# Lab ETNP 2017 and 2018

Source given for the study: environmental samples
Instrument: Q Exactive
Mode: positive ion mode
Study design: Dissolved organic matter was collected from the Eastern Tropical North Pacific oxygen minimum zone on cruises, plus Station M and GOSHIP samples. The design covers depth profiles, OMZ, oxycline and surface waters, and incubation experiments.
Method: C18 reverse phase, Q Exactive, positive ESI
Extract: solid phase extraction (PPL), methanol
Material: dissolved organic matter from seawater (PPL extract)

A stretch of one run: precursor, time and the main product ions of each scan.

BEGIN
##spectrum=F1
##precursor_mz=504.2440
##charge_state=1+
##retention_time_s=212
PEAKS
83.0496; 4
95.0494; 8
97.0651; 10
99.0441; 5
105.0704; 4
109.0654; 6
111.0442; 6
121.0650; 4
135.0806; 4
141.0551; 4
153.0551; 6
159.0815; 5
167.0706; 4
217.0870; 4
224.1301; 5
231.1029; 4
341.1028; 5
343.1215; 5
344.1359; 4
359.1138; 5
387.1085; 5
405.1600; 6
433.1566; 4
451.1244; 8
469.1356; 4
486.1541; 5
486.2354; 10
504.2480; 100
END

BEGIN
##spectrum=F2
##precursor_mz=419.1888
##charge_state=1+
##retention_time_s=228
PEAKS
81.0337; 6
83.0494; 8
93.0700; 6
95.0493; 11
97.0647; 13
105.0699; 7
109.0648; 10
119.0856; 7
123.0804; 8
125.0600; 7
131.0856; 7
135.0803; 8
137.0598; 7
145.1016; 7
149.0599; 6
153.0549; 7
163.0751; 6
173.0965; 6
189.0908; 6
239.1075; 6
355.1195; 7
366.1273; 6
373.1278; 9
383.1513; 7
384.1377; 7
401.1191; 16
401.1746; 11
419.1853; 100
END

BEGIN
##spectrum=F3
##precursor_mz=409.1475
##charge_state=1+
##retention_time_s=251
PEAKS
83.0494; 34
95.0492; 36
111.0442; 32
145.1009; 30
171.1168; 30
173.0959; 35
175.0755; 33
185.0966; 30
197.0958; 30
211.1114; 35
215.1072; 35
227.1070; 39
239.1073; 33
241.1226; 30
257.1174; 48
271.1318; 36
281.1171; 32
285.1126; 38
299.1284; 60
317.1405; 33
327.1235; 61
327.1603; 35
345.1348; 85
355.1144; 32
363.1465; 48
373.1261; 77
373.1671; 31
391.1394; 100
END

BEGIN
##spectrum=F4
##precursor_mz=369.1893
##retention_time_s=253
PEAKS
133.1009; 11
140.1069; 12
145.1013; 12
147.0805; 10
157.1011; 12
173.0961; 15
187.1116; 12
189.0910; 12
199.1118; 13
203.1066; 12
215.1069; 12
217.0875; 12
231.1017; 13
241.1226; 12
245.1173; 15
259.0956; 13
259.1332; 15
277.1067; 11
287.1280; 23
291.1238; 11
305.1027; 14
305.1387; 24
315.1232; 12
323.1127; 12
333.1339; 21
351.1085; 14
351.1463; 23
369.1889; 100
END

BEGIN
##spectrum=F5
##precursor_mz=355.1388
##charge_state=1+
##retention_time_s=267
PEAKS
109.0647; 32
157.1013; 40
159.1166; 35
161.0965; 36
171.1166; 32
173.0961; 38
185.0956; 34
187.1117; 36
189.0911; 38
203.1065; 56
217.1227; 38
227.1064; 40
231.1020; 57
245.1173; 66
259.0966; 32
263.1270; 42
273.1125; 84
273.1482; 33
277.1081; 34
291.1231; 89
301.1075; 32
301.1438; 35
309.1348; 39
319.1181; 69
319.1551; 41
320.1145; 42
337.1295; 85
355.1359; 100
END

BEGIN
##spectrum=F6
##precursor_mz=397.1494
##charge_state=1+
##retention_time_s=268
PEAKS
95.0493; 31
109.0649; 29
157.1011; 29
159.0807; 26
171.1167; 27
173.0962; 30
199.1121; 29
215.1071; 31
227.1074; 34
229.1225; 26
231.1021; 27
241.1229; 28
245.1175; 26
255.1023; 29
269.1174; 34
273.1123; 38
287.1283; 52
291.1236; 26
297.1121; 27
315.1232; 55
319.1187; 27
333.1343; 63
343.1174; 30
351.1451; 46
361.1255; 52
361.1674; 27
379.1376; 61
397.1463; 100
END

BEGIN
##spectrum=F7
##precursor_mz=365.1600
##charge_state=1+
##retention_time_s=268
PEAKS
109.0648; 15
157.1014; 19
161.0963; 15
171.1172; 19
187.1121; 18
199.1115; 19
213.1273; 19
215.1075; 16
227.1073; 21
229.1219; 16
241.1223; 19
245.1162; 18
255.1010; 17
255.1381; 26
259.1328; 18
273.1148; 17
273.1456; 16
283.1333; 30
287.1289; 15
301.1086; 22
301.1440; 39
311.1285; 15
319.1195; 22
319.1561; 21
329.1393; 31
347.1144; 31
347.1530; 41
365.1620; 100
END

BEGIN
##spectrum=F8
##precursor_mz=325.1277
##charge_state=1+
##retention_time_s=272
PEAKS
107.0854; 9
109.0648; 10
119.0857; 9
145.1012; 11
147.0804; 9
159.0805; 9
159.1169; 10
173.0961; 16
175.1121; 9
177.0908; 9
187.1116; 11
191.1069; 12
201.0911; 13
205.1223; 9
215.1069; 14
217.1222; 11
219.1014; 13
233.1173; 16
243.1017; 15
243.1384; 10
261.1126; 23
261.1487; 10
279.1213; 16
289.1075; 16
289.1439; 12
307.1190; 21
307.1549; 11
325.1261; 100
END

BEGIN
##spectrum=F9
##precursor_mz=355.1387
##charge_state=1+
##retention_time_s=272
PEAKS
109.0650; 29
119.0854; 34
123.0807; 27
145.1012; 31
147.0806; 28
157.1014; 33
159.1168; 32
173.0960; 29
189.0909; 33
199.1117; 31
203.1069; 46
213.0913; 27
217.1226; 36
227.1078; 38
229.1224; 29
231.1020; 46
245.1172; 58
263.1274; 32
273.1123; 63
273.1480; 40
277.1077; 31
291.1230; 70
301.1436; 29
309.1343; 37
319.1177; 59
319.1547; 39
337.1299; 62
355.1356; 100
END

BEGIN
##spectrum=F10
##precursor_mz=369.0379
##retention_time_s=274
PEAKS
109.0649; 8
129.0369; 20
135.0803; 7
147.0806; 7
151.0577; 25
157.1011; 9
161.0960; 9
173.0962; 9
175.1120; 7
185.0964; 9
189.0910; 8
191.0888; 8
199.1120; 9
203.1070; 9
209.0993; 23
217.1222; 9
227.1076; 11
231.1019; 9
241.1223; 7
245.1170; 10
259.1333; 11
273.1127; 7
287.1282; 20
305.1388; 17
315.1230; 8
333.1334; 17
351.1453; 17
369.0384; 100
END

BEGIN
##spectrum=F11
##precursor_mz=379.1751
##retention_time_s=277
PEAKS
145.1008; 17
157.1011; 18
171.1167; 18
183.1163; 17
199.1120; 25
201.0915; 16
211.1123; 17
213.1275; 18
215.1070; 19
225.1273; 16
227.1065; 23
241.1220; 26
243.1382; 18
255.1016; 22
255.1383; 19
269.1175; 35
273.1125; 19
287.1286; 30
297.1126; 23
297.1492; 22
315.1237; 40
315.1601; 27
333.1342; 34
343.1178; 25
343.1558; 30
361.1291; 50
361.1674; 38
379.1784; 100
END

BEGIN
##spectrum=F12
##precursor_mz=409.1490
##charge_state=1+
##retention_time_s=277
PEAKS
95.0493; 24
105.0699; 29
109.0647; 18
135.0805; 17
153.0547; 29
157.1011; 18
161.0964; 17
163.0753; 17
211.1124; 19
215.1069; 22
239.1068; 20
253.1236; 18
257.1174; 18
271.1331; 17
281.1179; 20
285.1127; 22
299.1283; 33
317.1394; 21
327.1227; 31
327.1596; 23
331.1191; 17
345.1346; 37
363.1443; 30
373.1243; 31
373.1710; 19
391.1362; 42
391.1798; 19
409.1464; 100
END
